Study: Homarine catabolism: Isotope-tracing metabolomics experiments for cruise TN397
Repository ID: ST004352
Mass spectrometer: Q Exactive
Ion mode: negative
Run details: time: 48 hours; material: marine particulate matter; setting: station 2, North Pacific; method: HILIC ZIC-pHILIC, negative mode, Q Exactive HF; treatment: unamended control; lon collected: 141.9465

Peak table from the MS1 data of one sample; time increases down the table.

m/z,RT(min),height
286.9122,10.81,1.4e5
217.9297,10.81,1.4e5
190.0719,10.81,1.3e5
181.9653,10.81,1.2e5
108.9364,10.81,8.6e4
125.0057,10.81,7.9e4
134.8936,10.83,3.9e5
210.9313,10.83,3.2e5
136.8907,10.83,1.3e5
378.1078,10.83,1.0e5
94.9559,10.83,1.0e5
88.0393,10.83,9.1e4
218.0779,10.83,8.0e4
231.0984,10.83,6.4e4
186.0434,10.83,6.3e4
200.0937,10.83,6.3e4
132.8668,10.83,6.1e4
228.0888,10.83,6.0e4
195.0438,10.83,5.3e4
247.0404,10.84,2.3e5
79.9561,10.84,2.0e5
97.0395,10.84,1.7e5
237.1241,10.84,1.1e5
249.0220,10.84,9.0e4
209.9337,10.84,8.3e4
165.0774,10.84,7.9e4
167.8359,10.84,6.9e4
271.0039,10.84,6.0e4
246.0468,10.84,6.0e4
135.8938,10.84,5.4e4
169.8332,10.86,1.1e5
163.9865,10.86,5.0e4
128.0315,10.89,5.3e5
181.0711,10.89,3.8e5
138.0187,10.91,7.7e4
166.0535,10.92,6.1e5
330.0610,10.92,2.2e5
128.0342,10.92,1.3e5
204.0509,10.92,9.1e4
172.0244,10.92,7.0e4
115.0291,10.92,5.0e4
61.0269,10.94,9.8e4
185.0454,10.94,5.1e4
167.0568,10.98,6.4e4
91.0389,11.00,5.8e4
200.0936,11.01,6.5e4
135.9700,11.01,5.7e4
154.0613,11.03,4.5e5
111.0553,11.03,2.3e5
100.9844,11.03,9.9e4
321.0494,11.05,4.1e5
95.9749,11.05,2.4e5
165.0397,11.05,1.9e5
101.0232,11.05,1.8e5
132.9833,11.05,1.4e5
205.0715,11.05,9.1e4
115.0753,11.06,2.7e5
361.1255,11.06,7.2e4
61.0165,11.08,6.5e5
61.0012,11.08,2.7e5
211.9121,11.08,5.5e4
213.0735,11.09,9.0e4
140.9646,11.09,6.8e4
145.0133,11.11,1.3e5
61.0274,11.11,8.5e4
322.0532,11.11,5.6e4
122.0348,11.13,2.0e5
214.0805,11.13,7.4e4
146.0714,11.17,1.4e5
122.0348,11.19,2.5e5
228.0641,11.19,1.4e5
237.0613,11.19,1.3e5
61.9981,11.19,1.1e5
61.0038,11.19,1.0e5
312.1303,11.20,5.7e5
85.0283,11.20,3.2e5
87.0076,11.20,1.6e5
286.1065,11.20,1.2e5
61.0361,11.22,9.0e4
236.1139,11.22,6.9e4
96.9589,11.22,6.5e4
280.1039,11.23,4.0e5
76.9868,11.23,2.1e5
250.1295,11.23,1.1e5
191.0556,11.25,2.0e5
72.9919,11.25,1.7e5
178.0364,11.25,1.2e5
147.0291,11.25,8.9e4
130.0500,11.25,6.2e4
151.0505,11.25,5.2e4
215.0325,11.26,2.3e5
131.0451,11.26,1.9e5
124.0506,11.28,2.5e5
287.1250,11.28,2.4e5
160.0618,11.28,7.7e4
119.0605,11.28,6.9e4
148.0507,11.30,3.4e5
86.0235,11.30,2.9e5
191.0933,11.30,6.9e4
269.1147,11.30,6.1e4
135.9700,11.30,5.3e4
243.1350,11.30,5.3e4
173.0448,11.34,3.5e5
128.0343,11.34,1.1e5
129.0547,11.34,8.9e4
73.0157,11.34,6.3e4
127.0502,11.36,1.7e5
241.0119,11.36,7.8e4
120.0556,11.37,3.6e5
138.0663,11.37,1.6e5
113.0345,11.37,1.5e5
118.0499,11.40,1.4e5
219.0507,11.40,8.2e4
99.0076,11.42,5.1e4
115.0389,11.43,4.3e5
89.0232,11.43,2.0e5
210.0782,11.43,6.6e4
201.0777,11.43,6.3e4
94.0035,11.43,6.2e4
167.0568,11.43,6.1e4
163.0427,11.45,8.6e4
143.0341,11.45,5.0e4
138.0317,11.46,1.3e5
148.9609,11.46,6.0e4
243.0986,11.48,5.0e5
217.0296,11.48,8.4e4
82.9598,11.48,5.5e4
149.0711,11.49,5.7e4
108.9364,11.51,5.0e4
158.0463,11.54,7.1e4
156.0559,11.54,5.5e4
94.0399,11.54,5.3e4
116.0342,11.54,5.3e4
204.0884,11.54,5.1e4
71.0126,11.55,4.2e5
61.0269,11.55,8.9e4
181.0264,11.55,6.4e4
256.0954,11.57,4.0e5
197.0215,11.57,3.7e5
61.0174,11.57,3.2e5
226.0483,11.57,1.1e5
96.9589,11.57,9.9e4
61.0041,11.57,8.5e4
113.0233,11.57,7.6e4
294.0694,11.57,7.3e4
130.0612,11.57,6.4e4
179.0561,11.57,6.4e4
242.0798,11.58,1.7e5
283.2644,11.58,1.3e5
152.9949,11.60,8.2e4
292.0723,11.61,2.4e5
228.0696,11.61,6.9e4
237.0018,11.61,5.8e4
471.1515,11.61,5.0e4
388.0140,11.63,1.9e5
78.9579,11.63,1.7e5
144.0143,11.63,7.8e4
129.0296,11.63,6.1e4
79.0289,11.63,5.0e4
161.0448,11.64,2.6e5
164.0709,11.64,1.6e5
128.0341,11.64,1.3e5
267.0724,11.66,2.7e5
96.9837,11.66,2.2e5
278.0007,11.66,1.2e5
164.0457,11.66,7.3e4
254.0289,11.66,7.0e4
124.0505,11.67,2.8e5
84.0272,11.67,6.3e4
151.0505,11.67,5.4e4
173.9568,11.69,3.2e5
174.9541,11.69,1.8e5
134.9596,11.69,1.8e5
209.9338,11.69,1.1e5
310.9023,11.69,1.1e5
78.9656,11.69,8.2e4
91.0389,11.69,5.9e4
156.9432,11.69,5.9e4
94.0400,11.69,5.1e4
115.0138,11.69,5.0e4
232.9245,11.70,2.1e5
286.9121,11.70,1.9e5
194.9054,11.70,1.9e5
130.9563,11.70,9.4e4
210.9313,11.72,3.8e5
116.9274,11.72,2.6e5
63.9994,11.72,9.5e4
150.0300,11.72,6.8e4
288.9089,11.72,6.4e4
200.0936,11.72,6.2e4
292.8918,11.72,6.1e4
185.0826,11.72,5.6e4
179.0564,11.72,5.4e4
346.0560,11.73,2.9e5
122.0348,11.73,2.9e5
77.9684,11.73,9.7e4
155.9461,11.73,9.3e4
61.0049,11.73,8.8e4
202.0729,11.73,8.0e4
183.0670,11.73,7.3e4
